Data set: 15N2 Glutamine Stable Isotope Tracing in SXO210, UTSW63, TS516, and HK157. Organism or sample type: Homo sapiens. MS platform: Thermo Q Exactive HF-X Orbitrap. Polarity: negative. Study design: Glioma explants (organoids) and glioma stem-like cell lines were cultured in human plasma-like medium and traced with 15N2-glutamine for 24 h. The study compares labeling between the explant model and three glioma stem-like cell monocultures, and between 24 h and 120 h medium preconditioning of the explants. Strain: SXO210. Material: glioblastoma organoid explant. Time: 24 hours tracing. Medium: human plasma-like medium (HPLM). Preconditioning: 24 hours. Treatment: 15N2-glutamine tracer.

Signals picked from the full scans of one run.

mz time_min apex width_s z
311.901 7.55 5.4e4 12 -
416.961 7.55 5.1e4 12 -
256.991 7.55 4.4e4 14 -
109.942 7.55 4.2e4 8 -
275.935 7.55 4.0e4 21 -
141.020 7.55 3.8e4 8 -
137.940 7.57 2.7e5 20 -
225.245 7.57 1.8e5 20 -
456.857 7.57 7.3e4 28 -
554.834 7.57 5.7e4 8 -
275.054 7.57 5.5e4 13 -
205.029 7.57 4.9e4 5 -
123.904 7.57 4.5e4 60 -
139.938 7.57 4.3e4 13 -
99.045 7.57 3.9e4 36 -
239.059 7.59 1.4e5 23 -
119.059 7.59 1.3e5 7 -
100.985 7.59 1.2e5 38 -
418.901 7.59 8.7e4 20 -
373.045 7.59 5.3e4 15 -
176.983 7.59 5.1e4 18 -
260.918 7.59 4.9e4 15 -
159.041 7.59 4.0e4 6 -
173.957 7.61 6.7e5 29 1
135.030 7.61 5.5e5 10 -
311.168 7.61 4.0e5 26 -
76.970 7.61 3.8e5 29 -
130.051 7.61 3.4e5 7 -
292.891 7.61 2.2e5 20 -
155.947 7.61 1.5e5 29 -
157.006 7.61 1.4e5 30 -
411.972 7.61 9.4e4 7 -
136.937 7.61 7.4e4 23 -
338.895 7.61 5.8e4 8 -
119.039 7.61 4.9e4 10 -
287.052 7.63 5.6e5 9 1
325.184 7.63 4.7e5 31 1
165.015 7.63 4.0e5 16 -
174.954 7.63 3.9e5 30 -
237.091 7.63 1.9e5 16 -
234.047 7.63 1.7e5 9 -
112.017 7.63 1.4e5 7 -
250.021 7.63 1.2e5 8 -
316.981 7.63 9.3e4 5 -
505.135 7.63 8.7e4 15 -
239.003 7.63 7.2e4 11 -
305.095 7.63 5.7e4 7 -
131.046 7.63 5.5e4 7 -
289.908 7.63 5.5e4 13 -
332.024 7.63 4.2e4 6 -
137.986 7.65 5.4e5 36 -
111.020 7.65 3.7e5 14 -
156.005 7.65 2.4e5 31 -
228.039 7.65 2.0e5 9 -
288.049 7.65 1.5e5 9 -
297.153 7.65 1.5e5 33 -
304.027 7.65 1.4e5 7 -
77.040 7.65 1.2e5 9 -
156.944 7.65 1.0e5 24 -
201.077 7.65 8.9e4 14 -
282.207 7.65 7.0e4 27 -
154.014 7.65 6.2e4 13 -
152.044 7.66 5.0e5 8 -
387.165 7.66 3.8e5 7 -
139.007 7.66 3.8e5 17 -
168.018 7.66 2.8e5 8 -
299.087 7.66 2.6e5 7 -
136.991 7.66 2.5e5 33 -
197.022 7.66 1.5e5 7 -
152.996 7.66 1.1e5 8 -
253.009 7.66 1.1e5 7 -
289.995 7.66 8.8e4 11 -
241.092 7.66 8.1e4 5 -
192.988 7.66 8.0e4 7 -
173.000 7.66 7.8e4 14 -
299.026 7.66 7.6e4 22 -
302.101 7.66 6.9e4 7 -
241.144 7.66 6.6e4 31 -
340.203 7.66 6.3e4 20 -
192.088 7.66 5.0e4 16 -
77.819 7.66 4.3e4 6 -
194.906 7.68 5.5e5 32 -
265.148 7.68 4.5e5 31 1
171.006 7.68 3.9e5 8 -
112.051 7.68 3.7e5 14 -
164.979 7.68 3.6e5 7 -
292.016 7.68 3.0e5 7 -
109.041 7.68 2.8e5 5 -
178.072 7.68 2.7e5 8 -
256.095 7.68 2.5e5 7 -
318.096 7.68 2.4e5 8 -
333.047 7.68 2.1e5 8 -
355.009 7.68 2.0e5 7 -
95.980 7.68 1.8e5 21 -
271.102 7.68 1.7e5 6 -
195.906 7.68 1.3e5 17 -
341.150 7.68 1.3e5 8 -
124.015 7.68 1.1e5 8 -
215.092 7.68 1.1e5 11 -
340.986 7.68 9.1e4 7 -
